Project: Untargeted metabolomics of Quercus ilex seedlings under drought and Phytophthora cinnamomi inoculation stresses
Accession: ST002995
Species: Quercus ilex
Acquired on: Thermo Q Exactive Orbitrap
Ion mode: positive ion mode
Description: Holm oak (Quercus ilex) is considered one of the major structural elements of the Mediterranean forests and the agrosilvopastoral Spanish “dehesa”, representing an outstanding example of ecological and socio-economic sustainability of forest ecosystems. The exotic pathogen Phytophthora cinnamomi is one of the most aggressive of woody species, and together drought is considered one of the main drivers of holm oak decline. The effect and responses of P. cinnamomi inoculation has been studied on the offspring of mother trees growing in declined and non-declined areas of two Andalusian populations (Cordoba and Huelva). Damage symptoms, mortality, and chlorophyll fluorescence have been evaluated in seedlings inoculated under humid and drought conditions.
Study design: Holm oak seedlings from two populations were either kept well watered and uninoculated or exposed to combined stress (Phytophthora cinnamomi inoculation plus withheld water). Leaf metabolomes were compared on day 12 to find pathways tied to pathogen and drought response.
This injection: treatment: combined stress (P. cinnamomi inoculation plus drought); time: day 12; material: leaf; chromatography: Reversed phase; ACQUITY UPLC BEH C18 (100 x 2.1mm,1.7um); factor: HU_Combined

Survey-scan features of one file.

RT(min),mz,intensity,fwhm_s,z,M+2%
7.68,249.146,1.8e6,3,1,-
7.68,227.164,1.4e6,3,-,-
7.69,180.135,8.3e6,3,1,-
7.69,763.162,2.4e6,3,1,12
7.69,741.180,1.9e6,3,1,13
7.70,593.292,1.5e6,3,1,-
7.71,383.276,1.2e7,6,-,-
7.71,125.986,7.5e6,28,-,-
7.71,307.263,1.6e6,4,1,-
7.73,277.177,4.9e6,7,1,-
7.74,233.151,5.3e6,3,1,-
7.74,175.148,2.6e6,3,1,-
7.76,182.023,1.6e6,106,-,-
7.76,423.234,2.2e6,3,1,-
7.77,221.190,1.6e6,6,1,-
7.77,125.986,7.7e6,8,-,-
7.77,279.193,5.8e6,6,1,-
7.77,203.179,2.6e6,4,1,-
7.78,555.277,1.6e6,7,1,-
7.78,327.289,3.5e6,4,1,-
7.78,345.299,2.2e6,5,1,-
7.78,309.278,2.0e6,5,1,-
7.79,363.310,5.7e6,4,1,-
7.79,291.268,3.4e6,5,1,-
7.80,409.161,1.4e6,3,1,-
7.81,763.162,2.8e6,3,1,13
7.81,741.180,2.4e6,3,1,13
7.81,381.166,1.5e6,3,1,-
7.82,245.151,3.3e6,3,1,-
7.82,205.158,1.9e6,3,1,-
7.82,268.188,1.9e6,3,1,-
7.84,235.130,1.5e6,5,1,-
7.84,165.127,1.4e7,3,1,-
7.84,229.143,8.0e6,3,1,-
7.84,147.117,7.9e6,3,1,-
7.84,246.170,7.2e6,3,1,-
7.84,231.135,4.6e6,3,1,-
7.84,197.153,3.6e6,3,1,-
7.84,209.153,3.6e6,5,1,-
7.84,377.229,3.0e6,3,1,-
